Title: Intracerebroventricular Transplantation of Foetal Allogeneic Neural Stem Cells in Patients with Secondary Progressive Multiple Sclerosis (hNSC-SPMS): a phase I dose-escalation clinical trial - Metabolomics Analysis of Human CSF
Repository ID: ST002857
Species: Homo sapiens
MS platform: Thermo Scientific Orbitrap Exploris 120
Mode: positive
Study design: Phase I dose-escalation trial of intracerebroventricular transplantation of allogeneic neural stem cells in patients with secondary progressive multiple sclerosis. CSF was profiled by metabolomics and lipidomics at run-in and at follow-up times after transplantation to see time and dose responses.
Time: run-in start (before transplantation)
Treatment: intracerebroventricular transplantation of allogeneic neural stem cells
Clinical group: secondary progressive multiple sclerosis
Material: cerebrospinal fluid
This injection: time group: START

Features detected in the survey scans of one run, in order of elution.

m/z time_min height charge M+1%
265.0337 2.29 1.2e5 - -
512.9981 2.29 1.0e5 - -
111.5221 2.29 7.9e4 - -
745.1545 2.29 7.4e4 - -
554.0245 2.29 5.3e4 - -
534.9802 2.29 5.2e4 - -
495.0218 2.29 5.1e4 - -
393.0879 2.29 4.8e4 - -
558.1348 2.30 5.8e5 - -
323.1230 2.30 2.2e5 - -
523.0977 2.30 1.8e5 1 49
199.1693 2.30 8.7e4 - -
281.1385 2.30 7.0e4 - -
505.1812 2.30 6.8e4 - -
207.0175 2.30 6.0e4 - -
842.1557 2.30 4.7e4 1 60
209.1536 2.30 4.2e5 - -
299.0617 2.30 2.5e5 - -
182.0092 2.30 2.2e5 - -
300.0609 2.30 4.2e4 - -
225.0429 2.31 1.7e5 - -
110.5205 2.31 1.0e5 - -
281.0510 2.31 9.3e4 - -
159.9692 2.31 8.6e4 - -
322.0777 2.31 8.4e4 - -
90.0084 2.31 8.3e4 - -
519.0294 2.31 6.1e4 - -
280.5314 2.31 5.8e4 - -
510.1679 2.31 5.8e4 - -
163.9905 2.31 4.8e4 - -
431.0682 2.31 4.2e4 - -
935.2215 2.31 4.0e4 - -
315.0931 2.31 4.1e5 - -
509.0740 2.31 3.8e5 1 37
355.0700 2.31 3.3e5 1 19
304.8943 2.31 1.7e5 - -
491.0860 2.31 1.6e5 1 22
205.0171 2.31 1.2e5 - -
260.0182 2.31 1.2e5 - -
503.0659 2.31 1.0e5 1 25
373.0806 2.31 6.7e4 - -
840.1576 2.31 5.8e4 1 85
347.1830 2.32 2.5e5 - -
473.0400 2.32 2.5e5 1 35
618.1017 2.32 1.3e5 - -
421.1986 2.32 1.2e5 - -
691.0445 2.32 8.8e4 - -
468.0845 2.32 7.8e4 - -
623.0569 2.32 5.9e4 - -
398.3407 2.32 3.7e4 - -
83.0605 2.32 5.6e5 - -
124.0871 2.32 4.7e5 - -
128.1184 2.32 2.9e5 - -
87.0918 2.32 2.3e5 - -
126.1027 2.32 2.0e5 - -
451.0580 2.32 1.9e5 1 30
140.0819 2.32 1.7e5 - -
111.0919 2.32 1.6e5 - -
101.0712 2.32 1.3e5 - -
110.0714 2.32 1.3e5 - -
112.0871 2.32 1.1e5 - -
97.0762 2.32 1.0e5 - -
163.0978 2.32 9.9e4 - -
153.1135 2.32 9.2e4 - -
122.0714 2.32 6.6e4 - -
853.2301 2.32 6.2e4 1 75
852.2298 2.32 5.9e4 - -
165.1135 2.32 5.2e4 - -
138.1026 2.32 5.1e4 - -
95.0605 2.32 4.9e4 - -
101.0348 2.32 4.0e4 - -
797.1623 2.32 3.6e4 - -
427.0887 2.33 1.5e5 - -
857.1852 2.33 1.0e5 1 81
945.2000 2.33 6.6e4 - -
946.2005 2.33 6.6e4 - -
611.1850 2.33 4.8e4 - -
485.1128 2.33 3.5e5 1 32
372.8817 2.33 7.0e4 - -
480.1573 2.33 6.5e4 - -
357.0493 2.34 2.3e5 - -
327.2143 2.34 1.5e5 1 17
99.0138 2.34 8.2e4 - -
440.8694 2.34 7.1e4 - -
358.0483 2.34 5.1e4 - -
359.0461 2.34 4.7e4 - -
359.0286 2.34 4.2e4 - -
948.1983 2.34 3.9e4 - -
429.0888 2.34 6.9e5 1 29
407.1830 2.34 6.0e5 1 23
251.1278 2.34 1.9e5 - -
455.1598 2.34 1.4e5 - -
225.0429 2.34 7.4e4 - -
555.0795 2.34 7.2e4 - -
333.1463 2.34 4.9e4 - -
449.1639 2.34 3.1e5 - -
332.3312 2.34 2.3e5 1 22
381.2612 2.34 8.2e4 1 29
393.2612 2.34 7.9e4 1 31
856.2070 2.34 4.3e4 - -
